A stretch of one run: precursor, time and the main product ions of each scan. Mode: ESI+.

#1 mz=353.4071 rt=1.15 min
165.0273 [62] 214.9356 [100] 215.9656 [10] 216.9908 [7] 285.0208 [68] 286.0208 [9] 286.9353 [11] 320.9620 [16] 334.1163 [8] 335.0917 [8]

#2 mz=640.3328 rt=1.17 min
186.0740 [8] 196.0987 [100] 197.1328 [21] 214.1334 [49] 427.2209 [23] 469.0267 [8] 527.2126 [36] 594.5756 [6] 612.3460 [15] 623.2170 [7]

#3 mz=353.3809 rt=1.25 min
165.0364 [56] 214.9572 [100] 217.0033 [16] 284.9997 [77] 285.2429 [9] 286.0341 [10] 286.9620 [13] 310.9757 [10] 321.0028 [34] 334.1264 [13]

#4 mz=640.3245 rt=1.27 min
196.1055 [100] 214.0694 [48] 268.1544 [7] 314.0874 [11] 427.2879 [25] 428.2624 [7] 527.2864 [20] 576.0782 [8] 612.3372 [28] 615.3748 [7]

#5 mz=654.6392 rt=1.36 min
196.0651 [71] 197.1404 [20] 210.0863 [100] 210.2360 [14] 214.1149 [39] 228.1273 [22] 427.2305 [12] 441.1665 [35] 541.2459 [37] 542.2381 [13]

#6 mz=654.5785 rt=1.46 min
196.1129 [94] 210.1503 [100] 211.1477 [14] 214.1001 [77] 228.1581 [50] 441.2535 [32] 527.2880 [35] 541.2917 [30] 626.3150 [21] 634.8246 [14]

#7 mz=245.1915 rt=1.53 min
120.0301 [98] 135.0703 [63] 143.9758 [25] 182.9734 [27] 186.2124 [100] 199.0578 [20] 200.1453 [18] 217.0760 [73] 224.9259 [16] 229.1239 [51]

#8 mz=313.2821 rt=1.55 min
125.1159 [15] 137.1502 [18] 219.2372 [20] 237.2526 [18] 267.9877 [16] 293.1955 [20] 293.8090 [22] 295.1253 [19] 296.3233 [100] 297.0697 [17]

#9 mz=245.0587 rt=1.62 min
120.0945 [91] 134.9987 [20] 144.0178 [25] 186.2081 [30] 187.1449 [14] 215.1401 [14] 217.0930 [100] 225.8811 [13] 230.2717 [14] 233.0374 [16]

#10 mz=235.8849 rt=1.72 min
131.1354 [33] 147.1291 [46] 159.0921 [93] 175.0115 [50] 185.0654 [29] 189.1543 [100] 191.1490 [95] 203.0484 [48] 206.9849 [26] 217.0917 [28]

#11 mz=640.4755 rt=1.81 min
196.1034 [100] 197.0531 [12] 214.0694 [48] 427.1528 [21] 427.3607 [12] 428.2643 [17] 527.2115 [28] 527.3803 [13] 602.7720 [15] 612.3201 [15]

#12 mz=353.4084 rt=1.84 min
165.0235 [61] 214.9431 [100] 215.9485 [11] 216.9764 [8] 284.9847 [75] 285.9688 [14] 287.0294 [9] 321.0619 [18] 323.0163 [7] 334.0893 [18]

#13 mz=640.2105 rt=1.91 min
196.1015 [100] 214.0649 [38] 314.1651 [7] 427.1943 [17] 527.2344 [41] 528.2303 [14] 576.0967 [10] 576.9528 [7] 612.3237 [11] 623.0054 [7]

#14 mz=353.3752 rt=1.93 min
165.0257 [79] 166.0319 [7] 214.9673 [95] 215.9957 [12] 216.9149 [10] 285.0251 [100] 286.0549 [7] 286.9628 [8] 320.9976 [17] 334.0900 [23]

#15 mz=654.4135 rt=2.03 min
196.0860 [100] 210.1552 [96] 214.0750 [48] 228.0762 [39] 441.2948 [43] 527.1868 [19] 541.3119 [44] 590.4906 [17] 591.0833 [14] 627.0591 [15]

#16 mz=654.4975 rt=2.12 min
196.1169 [57] 210.0900 [100] 214.0954 [55] 228.0857 [23] 427.2400 [21] 441.0927 [35] 527.3244 [30] 541.2046 [27] 542.2279 [25] 618.6490 [15]

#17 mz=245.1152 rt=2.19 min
120.0745 [100] 135.1293 [15] 144.0656 [9] 172.0299 [19] 187.1156 [17] 189.1767 [9] 193.1469 [17] 217.0596 [89] 228.0353 [10] 241.8657 [9]

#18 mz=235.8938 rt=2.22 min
157.0431 [40] 159.0805 [74] 175.0490 [47] 176.0142 [35] 185.0281 [57] 189.1057 [100] 190.0081 [29] 191.1139 [45] 203.0524 [51] 217.0549 [37]

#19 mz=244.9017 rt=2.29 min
120.0577 [100] 143.9532 [15] 172.0587 [17] 186.1558 [31] 188.8393 [16] 189.0139 [17] 217.0494 [94] 225.8112 [16] 226.0683 [15] 227.9929 [15]

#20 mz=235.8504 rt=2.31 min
131.1140 [43] 159.0578 [100] 175.0826 [57] 176.1403 [51] 179.0836 [44] 185.0331 [59] 189.0650 [72] 191.0522 [80] 193.0588 [47] 203.0465 [60]

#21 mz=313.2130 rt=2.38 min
123.1273 [53] 137.1122 [44] 172.9905 [50] 253.9935 [35] 267.0267 [39] 275.1654 [39] 277.1064 [100] 290.7284 [52] 293.0954 [37] 296.3700 [80]

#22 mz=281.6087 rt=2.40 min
148.0091 [8] 149.1348 [6] 153.0367 [10] 180.0410 [100] 181.0446 [18] 182.0437 [15] 219.9521 [6] 247.2182 [25] 263.1251 [15] 265.2003 [23]

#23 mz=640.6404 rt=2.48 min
196.1308 [100] 214.1035 [52] 215.0681 [11] 314.2006 [10] 427.1618 [30] 527.2438 [41] 528.2051 [15] 575.9286 [21] 612.2730 [20] 616.4427 [10]

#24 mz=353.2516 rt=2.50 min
165.0217 [42] 214.9788 [100] 216.0341 [7] 285.0047 [66] 285.9315 [7] 305.9993 [6] 310.9943 [9] 320.9635 [16] 334.1149 [14] 336.0944 [6]

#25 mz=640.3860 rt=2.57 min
186.0641 [13] 196.1016 [100] 214.0829 [47] 427.2739 [33] 512.2796 [13] 527.1748 [30] 527.3496 [12] 528.2977 [20] 577.0648 [9] 612.2172 [12]

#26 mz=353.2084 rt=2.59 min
165.0269 [47] 214.9427 [100] 215.9623 [8] 285.0083 [78] 285.9902 [9] 320.9998 [27] 334.0731 [12] 334.9596 [10] 336.0565 [10] 337.9846 [7]

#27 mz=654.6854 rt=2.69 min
196.0337 [33] 210.1109 [100] 214.1015 [41] 427.3070 [24] 441.2076 [30] 527.3002 [18] 541.1785 [24] 570.8716 [16] 592.9468 [20] 628.1939 [16]

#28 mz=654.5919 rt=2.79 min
196.0845 [62] 210.1102 [100] 214.1254 [42] 328.0983 [27] 441.1813 [17] 527.2024 [39] 541.2914 [18] 593.0552 [16] 626.2389 [16] 634.8517 [16]

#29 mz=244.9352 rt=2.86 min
102.0435 [44] 120.0976 [100] 134.9189 [23] 149.0841 [23] 164.9711 [40] 186.2002 [41] 193.0844 [20] 215.1176 [30] 217.0898 [59] 224.8233 [27]

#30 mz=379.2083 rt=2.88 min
119.0516 [30] 159.0974 [100] 171.0534 [94] 195.0756 [28] 209.0177 [29] 251.1332 [100] 252.1041 [57] 253.1688 [86] 334.1676 [54] 362.1895 [30]

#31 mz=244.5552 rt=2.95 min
120.0638 [30] 123.1181 [62] 128.0839 [19] 165.1114 [38] 186.1950 [100] 206.9983 [19] 210.0179 [64] 215.1209 [44] 217.1104 [23] 225.9175 [21]

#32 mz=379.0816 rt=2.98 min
157.0708 [39] 159.0605 [67] 171.0713 [35] 195.0779 [36] 197.0601 [38] 251.1976 [43] 253.0780 [100] 255.1350 [27] 275.8859 [28] 334.1033 [53]

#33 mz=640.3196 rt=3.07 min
196.1492 [100] 214.1069 [42] 343.0123 [16] 427.1876 [55] 445.2104 [11] 527.2317 [37] 528.2631 [32] 577.2418 [12] 592.8633 [13] 640.3177 [24]

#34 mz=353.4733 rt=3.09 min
165.0652 [61] 214.9449 [100] 215.9584 [14] 216.9378 [15] 284.9857 [85] 286.0206 [16] 287.0124 [21] 321.0158 [15] 334.1593 [22] 335.0722 [14]

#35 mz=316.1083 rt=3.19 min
102.1175 [63] 133.1472 [9] 200.0247 [11] 215.0549 [10] 223.1167 [11] 262.7427 [12] 271.9594 [9] 293.9528 [12] 296.3056 [100] 297.2970 [11]

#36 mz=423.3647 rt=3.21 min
289.9737 [50] 359.0527 [47] 359.2389 [48] 375.8395 [100] 382.1581 [46] 401.6941 [55] 404.0915 [97] 405.0950 [85] 405.2810 [52] 407.1832 [54]

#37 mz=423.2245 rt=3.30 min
177.2031 [51] 285.2094 [48] 311.1964 [54] 361.0465 [69] 362.0025 [51] 379.1758 [100] 404.3939 [50] 404.9624 [47] 405.1369 [43] 406.1202 [58]

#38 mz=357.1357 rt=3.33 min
133.0739 [100] 145.0251 [60] 165.0281 [91] 207.0392 [43] 216.9729 [64] 251.1024 [46] 286.9610 [59] 287.9838 [30] 313.1279 [38] 337.2123 [46]

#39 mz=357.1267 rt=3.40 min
133.0582 [100] 145.0100 [55] 165.0379 [45] 195.0555 [27] 207.0598 [29] 216.9406 [76] 251.1718 [27] 287.0032 [43] 313.1266 [49] 339.2421 [32]

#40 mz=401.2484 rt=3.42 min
133.0609 [100] 145.0361 [32] 177.0392 [49] 189.0035 [28] 195.0319 [37] 207.0588 [28] 251.0855 [40] 295.1154 [34] 313.1179 [51] 357.1564 [59]

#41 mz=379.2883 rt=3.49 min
159.0619 [57] 171.1253 [50] 215.1034 [44] 239.0771 [41] 253.1395 [100] 265.1865 [63] 293.1417 [53] 334.1138 [50] 339.1332 [47] 362.0801 [51]

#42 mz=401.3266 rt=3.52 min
133.0687 [100] 145.0586 [85] 177.0582 [54] 189.0376 [60] 195.0692 [47] 207.0100 [41] 251.0941 [54] 295.0876 [58] 313.1273 [86] 357.1928 [71]

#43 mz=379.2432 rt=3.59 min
157.0771 [40] 159.0613 [61] 171.0666 [66] 251.1384 [84] 252.1277 [54] 253.1626 [100] 295.1842 [43] 360.0583 [38] 361.1920 [76] 370.7413 [36]

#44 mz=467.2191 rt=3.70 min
353.2024 [64] 420.0222 [68] 422.4254 [88] 423.1581 [69] 425.1407 [100] 429.9732 [74] 431.8859 [66] 442.6789 [71] 448.0721 [87] 455.2097 [77]

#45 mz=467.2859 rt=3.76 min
270.1155 [26] 317.1491 [22] 385.9297 [22] 405.1841 [41] 423.2092 [100] 424.1165 [22] 426.2389 [25] 430.9468 [25] 448.1737 [36] 448.9511 [39]

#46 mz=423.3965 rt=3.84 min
237.1156 [40] 273.0219 [97] 359.1783 [37] 362.2216 [73] 379.0783 [100] 379.2426 [40] 387.1602 [39] 400.6748 [45] 406.3261 [46] 413.1469 [66]

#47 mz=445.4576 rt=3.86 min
133.0846 [100] 145.0729 [50] 176.9995 [37] 195.0711 [40] 239.1190 [39] 251.0875 [42] 295.1567 [45] 339.1716 [42] 357.1672 [81] 401.1994 [58]

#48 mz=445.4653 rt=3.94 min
133.0451 [100] 145.0366 [44] 177.0910 [67] 189.0094 [46] 239.1062 [55] 251.0436 [53] 295.1025 [54] 339.1340 [29] 357.1658 [88] 401.1627 [82]

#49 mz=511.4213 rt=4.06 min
215.0421 [13] 405.1319 [11] 423.1571 [41] 448.0545 [11] 449.1878 [16] 467.1359 [100] 468.2913 [23] 492.1659 [50] 493.2021 [28] 499.4415 [21]

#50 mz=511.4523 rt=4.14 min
393.9942 [34] 423.2288 [26] 424.1898 [18] 431.1467 [13] 449.0678 [18] 465.8971 [35] 467.2310 [100] 468.2450 [24] 493.3029 [12] 494.2403 [13]

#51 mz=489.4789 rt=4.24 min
177.0752 [87] 189.0554 [52] 215.0485 [63] 239.0505 [72] 283.1375 [47] 295.0650 [57] 339.1440 [36] 401.1642 [76] 445.1537 [100] 471.2849 [40]

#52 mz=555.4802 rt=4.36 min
215.1941 [21] 257.0841 [27] 259.1007 [30] 331.0531 [20] 405.2466 [48] 422.9981 [15] 423.1824 [14] 449.2062 [15] 493.1928 [24] 511.2086 [100]

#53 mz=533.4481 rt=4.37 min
171.0363 [40] 177.0795 [100] 215.0651 [54] 239.0548 [75] 283.1357 [75] 295.0772 [44] 339.1661 [68] 383.1424 [58] 445.2311 [74] 489.2093 [88]

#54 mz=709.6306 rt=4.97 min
283.0659 [36] 327.1470 [36] 445.1397 [45] 479.9720 [29] 509.8343 [42] 515.1884 [39] 621.2649 [57] 665.3069 [100] 672.0427 [38] 691.1990 [44]

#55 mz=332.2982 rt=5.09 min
148.0948 [7] 180.0197 [100] 181.0334 [16] 196.0377 [8] 197.9877 [6] 213.9962 [19] 266.0570 [7] 296.1096 [66] 297.0278 [11] 314.0048 [26]

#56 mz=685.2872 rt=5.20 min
341.0989 [10] 354.0730 [47] 355.0445 [19] 416.6736 [9] 496.9916 [12] 518.2031 [13] 643.2275 [9] 666.3249 [100] 667.3558 [33] 668.0549 [13]

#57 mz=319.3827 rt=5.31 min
154.9741 [10] 161.0811 [14] 179.1151 [11] 189.0680 [10] 207.0625 [18] 223.0516 [18] 257.0959 [12] 269.1218 [13] 301.0859 [100] 302.0890 [24]

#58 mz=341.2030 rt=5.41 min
177.1413 [24] 183.0766 [24] 214.0728 [25] 224.0983 [31] 265.2731 [43] 282.0789 [25] 297.1020 [100] 323.1094 [69] 323.9864 [39] 325.1530 [32]

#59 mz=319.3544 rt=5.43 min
133.1459 [4] 155.0324 [10] 181.0779 [5] 195.0496 [5] 221.0649 [5] 255.0853 [5] 257.1451 [5] 283.1182 [5] 301.0959 [100] 302.0785 [15]

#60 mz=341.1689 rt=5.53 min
229.0038 [46] 239.9589 [33] 241.9065 [29] 297.1537 [100] 313.1484 [72] 321.1412 [73] 321.9253 [55] 322.1316 [53] 323.0709 [95] 324.0589 [30]

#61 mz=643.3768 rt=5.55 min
196.0612 [26] 325.1341 [100] 341.0446 [36] 374.7755 [47] 375.8120 [26] 557.2703 [28] 599.2596 [84] 607.1294 [29] 623.1984 [52] 624.2184 [92]

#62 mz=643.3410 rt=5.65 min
323.9930 [13] 325.1578 [100] 326.1691 [24] 341.0768 [21] 374.8707 [49] 375.2901 [65] 375.7448 [20] 548.2404 [13] 599.2118 [35] 624.3024 [17]

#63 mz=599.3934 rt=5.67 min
342.1023 [50] 467.1993 [41] 495.0084 [92] 536.0397 [42] 555.1970 [100] 556.2711 [42] 566.6213 [41] 580.1517 [87] 581.0242 [41] 582.0700 [82]

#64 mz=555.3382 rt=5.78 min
492.1620 [60] 493.1803 [32] 494.9702 [37] 510.0454 [35] 511.1685 [39] 520.0034 [34] 536.1516 [100] 537.0809 [50] 538.1504 [61] 539.1182 [35]

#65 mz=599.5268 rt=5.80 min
341.1377 [37] 513.2144 [37] 537.1127 [50] 554.0549 [53] 555.2047 [100] 556.1543 [32] 561.9731 [42] 580.1046 [55] 581.0959 [74] 582.1594 [43]

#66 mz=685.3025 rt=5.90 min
354.1064 [100] 355.0942 [17] 666.3312 [13]

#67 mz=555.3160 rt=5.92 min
320.0845 [46] 379.1506 [47] 386.0457 [62] 491.2265 [51] 493.1887 [47] 494.2906 [51] 511.2614 [100] 536.1512 [65] 536.3654 [49] 537.0983 [71]

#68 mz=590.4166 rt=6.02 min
510.0755 [37] 511.0620 [14] 528.0658 [39] 529.0679 [22] 530.0760 [5] 547.0004 [6] 553.9956 [31] 555.0481 [18] 572.0067 [100] 572.9833 [30]

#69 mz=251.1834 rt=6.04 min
207.0775 [21] 221.0263 [75] 233.0140 [100] 234.0381 [3]

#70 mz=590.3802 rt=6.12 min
510.0570 [54] 511.0775 [20] 528.0543 [40] 529.0585 [21] 554.0249 [39] 555.0348 [32] 556.0028 [8] 572.0099 [100] 572.9688 [30] 574.0278 [7]

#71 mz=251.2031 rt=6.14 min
207.0874 [18] 220.9988 [97] 233.0224 [100] 234.0595 [3]

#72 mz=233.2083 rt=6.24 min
165.0221 [3] 174.9283 [6] 177.0410 [34] 187.0425 [6] 190.9810 [33] 203.0219 [5] 205.0538 [100] 218.0302 [6]

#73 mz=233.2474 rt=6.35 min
128.9906 [9] 147.0352 [12] 158.9618 [10] 161.0865 [10] 177.0474 [48] 189.9100 [10] 191.0651 [28] 200.0500 [34] 205.0352 [100] 218.0493 [78]

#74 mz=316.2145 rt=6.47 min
161.9575 [74] 191.9753 [100] 198.0037 [6] 211.9987 [12] 214.1105 [13] 227.0482 [15] 285.0776 [10] 296.0776 [16] 297.2719 [8] 297.9939 [8]

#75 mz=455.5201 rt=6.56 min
156.1289 [26] 157.1116 [31] 170.0599 [100] 290.1017 [23] 327.0587 [64] 328.1541 [29] 337.0820 [26] 419.2231 [50] 436.1496 [30] 437.1719 [77]

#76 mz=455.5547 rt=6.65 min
170.0655 [27] 327.0681 [22] 371.1243 [17] 400.1728 [15] 418.1617 [54] 419.1752 [35] 436.1867 [98] 437.2019 [100] 438.1913 [37] 439.2599 [18]

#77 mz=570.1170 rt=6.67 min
273.0610 [25] 318.0799 [100] 319.1111 [18] 444.0825 [8] 542.0116 [13] 549.9891 [12] 551.1862 [16] 552.1361 [21] 553.0262 [9] 554.0798 [16]

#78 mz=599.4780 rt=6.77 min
442.0434 [13] 443.0442 [10] 473.0084 [100] 473.9727 [39] 475.0627 [28] 534.1610 [19] 555.2097 [10] 563.2122 [11] 581.1046 [23] 582.2380 [20]

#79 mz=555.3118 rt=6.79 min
235.1289 [47] 318.0559 [40] 394.1293 [33] 428.9731 [59] 511.1585 [38] 522.1824 [34] 523.1395 [36] 535.9883 [82] 538.0194 [100] 539.0991 [53]

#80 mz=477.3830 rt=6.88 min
207.0685 [12] 283.1288 [9] 299.1109 [9] 301.1447 [23] 343.2551 [5] 423.2714 [9] 441.2659 [51] 442.2558 [15] 459.2621 [100] 460.2856 [25]

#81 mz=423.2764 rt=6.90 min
281.1202 [40] 283.1615 [25] 288.1472 [21] 311.1402 [21] 325.1267 [24] 393.2422 [31] 403.1901 [45] 404.1255 [20] 405.2221 [100] 406.1656 [36]

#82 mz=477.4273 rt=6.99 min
189.0065 [8] 301.1370 [17] 375.0276 [10] 423.2465 [7] 441.2406 [40] 442.2370 [12] 458.2325 [10] 459.2689 [100] 460.2677 [21] 461.1656 [10]

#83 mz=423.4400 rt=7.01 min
220.0968 [29] 264.0801 [20] 281.0895 [15] 311.1748 [22] 325.1486 [16] 387.2224 [25] 404.1578 [29] 405.2310 [100] 406.1974 [43] 407.0710 [18]

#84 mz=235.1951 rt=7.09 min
158.9906 [27] 163.0709 [24] 176.1152 [24] 188.9933 [44] 189.2351 [29] 190.9898 [66] 193.0168 [36] 207.0411 [93] 217.0858 [82] 220.0254 [100]

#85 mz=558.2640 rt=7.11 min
305.0605 [24] 307.0030 [39] 470.0568 [76] 471.1464 [27] 496.0442 [25] 514.0534 [27] 515.0582 [100] 516.0485 [34] 517.5762 [17] 541.0192 [20]

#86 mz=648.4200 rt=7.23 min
310.9091 [10] 333.9624 [8] 334.9323 [24] 335.9851 [7] 361.8662 [6] 362.8858 [12] 364.9386 [18] 391.9421 [100] 392.9578 [29] 393.9232 [8]

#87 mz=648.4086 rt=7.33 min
319.9475 [5] 333.9566 [14] 334.9390 [26] 360.8980 [6] 361.9664 [12] 362.9532 [9] 364.9663 [22] 391.9475 [100] 392.9389 [32] 519.9760 [9]

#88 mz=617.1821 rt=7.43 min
290.0783 [7] 320.0913 [100] 321.0791 [17] 465.7073 [15] 466.2055 [16] 466.6803 [10] 467.1750 [5] 491.0567 [3]

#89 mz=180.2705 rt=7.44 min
119.9310 [57] 120.0832 [50] 122.9904 [26] 148.0009 [27] 148.9947 [29] 150.0092 [100] 152.9518 [87] 153.9908 [23] 165.1157 [18] 166.0392 [20]

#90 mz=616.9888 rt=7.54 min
290.0767 [11] 320.0919 [100] 321.0750 [19] 465.6732 [7] 466.1595 [8] 466.6696 [10]

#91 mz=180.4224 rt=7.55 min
120.0482 [100] 123.0524 [11] 137.1140 [6] 148.0322 [59] 149.0221 [11] 150.0526 [14] 153.0339 [98] 165.1152 [9]

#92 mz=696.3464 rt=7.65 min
398.1720 [6] 603.1912 [15] 631.1669 [10] 632.1353 [11] 633.2114 [100] 634.2059 [21] 651.1461 [23] 665.1519 [6] 666.1605 [20] 676.2293 [6]

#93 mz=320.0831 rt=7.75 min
150.1302 [4] 161.9626 [21] 189.9859 [79] 190.9863 [5] 272.0571 [27] 273.1364 [3] 287.1000 [3] 289.0420 [15] 290.0867 [100] 291.0594 [11]

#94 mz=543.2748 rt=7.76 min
202.9585 [30] 245.0256 [100] 299.0309 [82] 471.0714 [42] 498.1421 [46] 500.0172 [71] 501.0081 [29] 524.0928 [54] 524.9535 [54] 526.0524 [30]

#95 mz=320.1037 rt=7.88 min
160.9802 [3] 162.0141 [24] 190.0115 [33] 191.0251 [3] 272.0786 [13] 273.0656 [3] 289.0539 [7] 290.0765 [100] 291.1312 [9]

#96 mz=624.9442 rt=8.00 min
320.0866 [6] 327.1086 [100] 328.1372 [19] 463.8764 [7] 464.9655 [4] 493.1509 [9] 494.9478 [41] 495.9625 [8] 591.1886 [5] 593.0795 [4]

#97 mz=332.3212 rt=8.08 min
149.0949 [10] 154.0226 [10] 182.0027 [53] 210.0466 [23] 277.0917 [25] 289.1378 [27] 304.1649 [100] 305.1807 [21] 314.1392 [67] 315.1509 [11]

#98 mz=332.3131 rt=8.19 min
179.9797 [12] 182.0231 [35] 210.0056 [14] 224.0085 [14] 264.1586 [15] 277.0875 [25] 289.0450 [30] 304.1346 [100] 305.1986 [14] 314.1219 [55]

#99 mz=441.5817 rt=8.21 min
265.0905 [14] 267.1324 [16] 269.1897 [14] 283.1245 [15] 285.1475 [16] 405.2444 [43] 422.3127 [30] 423.2283 [100] 424.2481 [25] 425.2214 [15]

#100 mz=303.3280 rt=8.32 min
155.0282 [28] 163.0873 [69] 181.0091 [60] 194.9916 [14] 215.0037 [12] 241.1645 [12] 246.9881 [23] 248.0502 [100] 257.1014 [19] 259.0899 [28]

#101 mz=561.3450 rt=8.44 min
272.9882 [11] 481.0275 [39] 497.0263 [51] 498.0285 [18] 499.0358 [50] 501.0341 [28] 515.0004 [29] 525.0114 [34] 543.0245 [100] 544.0253 [42]

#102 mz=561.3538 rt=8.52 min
481.0415 [30] 497.0515 [43] 498.0490 [15] 499.0462 [50] 500.0660 [14] 501.0609 [14] 515.0347 [22] 525.0659 [26] 543.0322 [100] 543.9955 [36]

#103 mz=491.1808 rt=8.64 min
415.0573 [8] 445.0704 [37] 446.1058 [13] 461.1659 [9] 471.2417 [9] 472.1729 [15] 473.1725 [23] 475.0714 [32] 476.0620 [100] 477.0292 [28]

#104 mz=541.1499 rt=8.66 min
485.0562 [25] 486.0637 [8] 498.0466 [9] 499.0001 [100] 499.9914 [26] 501.0149 [7] 513.0002 [78] 514.0022 [26] 525.9916 [10]

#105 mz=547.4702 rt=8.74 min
485.0771 [14] 486.0092 [3] 487.0959 [100] 488.0673 [34] 489.1319 [5] 529.0905 [29] 530.0358 [9]

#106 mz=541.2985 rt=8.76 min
485.0376 [30] 486.0537 [13] 497.9928 [13] 499.0052 [100] 499.9807 [28] 513.0021 [96] 513.9795 [32] 524.0084 [10] 525.0120 [99] 525.9795 [16]

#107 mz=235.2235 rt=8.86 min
149.0865 [15] 159.0676 [34] 160.1057 [16] 163.1329 [32] 173.0660 [30] 189.0627 [100] 191.0768 [95] 193.0219 [54] 204.8969 [14] 217.0303 [67]

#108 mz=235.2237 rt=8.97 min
158.9982 [12] 163.1383 [33] 164.9954 [19] 173.0422 [33] 175.0312 [13] 176.0651 [14] 189.0156 [100] 191.0242 [37] 193.0263 [30] 217.0306 [48]

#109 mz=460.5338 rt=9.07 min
189.0518 [8] 207.0613 [12] 283.1496 [7] 285.1395 [9] 383.3077 [7] 425.3113 [40] 426.3155 [12] 441.3021 [7] 443.2731 [100] 444.2767 [15]

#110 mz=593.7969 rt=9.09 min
273.1054 [13] 357.2101 [10] 361.2195 [15] 427.2279 [20] 443.2415 [11] 461.1866 [47] 559.1945 [26] 561.1970 [32] 577.2555 [100] 578.2452 [10]

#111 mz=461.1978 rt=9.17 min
189.0778 [8] 207.0635 [9] 283.1161 [5] 285.1247 [6] 299.0900 [6] 425.2765 [40] 426.2758 [14] 441.2477 [10] 443.2729 [100] 444.2806 [32]

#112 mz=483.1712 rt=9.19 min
235.1054 [5] 447.2900 [4] 463.2216 [11] 464.2700 [5] 465.2561 [100] 466.2639 [29] 467.1994 [4]

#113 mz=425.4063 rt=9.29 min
211.1101 [52] 251.0979 [14] 269.1757 [100] 270.1736 [20] 337.1209 [25] 377.2717 [19] 379.1690 [14] 395.2513 [23] 407.2434 [95] 408.2394 [38]

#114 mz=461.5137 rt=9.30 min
285.2223 [8] 383.2586 [6] 407.2546 [17] 413.2272 [9] 425.2686 [43] 426.2564 [17] 431.2686 [9] 443.2847 [100] 444.3006 [39] 445.1919 [12]

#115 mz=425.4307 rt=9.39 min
211.1028 [40] 212.1152 [14] 269.1556 [85] 283.0919 [20] 285.1027 [17] 337.2066 [35] 395.2477 [15] 406.3136 [25] 407.2420 [100] 408.2414 [28]

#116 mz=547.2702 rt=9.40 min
350.0137 [4] 487.0924 [100] 488.0687 [36] 489.0599 [8] 497.0734 [11] 498.0801 [4] 528.2249 [3] 529.0803 [74] 530.0531 [25] 531.0945 [6]

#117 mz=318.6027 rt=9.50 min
264.2212 [3] 265.2405 [7] 270.2349 [5] 282.2412 [54] 283.2671 [10] 300.2632 [100] 301.2953 [16]

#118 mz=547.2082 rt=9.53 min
430.0804 [25] 471.0936 [64] 472.0528 [89] 473.0412 [25] 487.0888 [60] 488.0304 [46] 502.0428 [31] 503.0672 [71] 529.0746 [100] 530.0552 [35]

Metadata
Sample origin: Fungi
Instrument: amaZon X
Preparation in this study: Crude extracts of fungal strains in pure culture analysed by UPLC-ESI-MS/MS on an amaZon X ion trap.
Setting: root endosphere isolate
Method: UPLC-ESI-MS/MS, amaZon X
Material: crude extract of pure fungal culture
Title: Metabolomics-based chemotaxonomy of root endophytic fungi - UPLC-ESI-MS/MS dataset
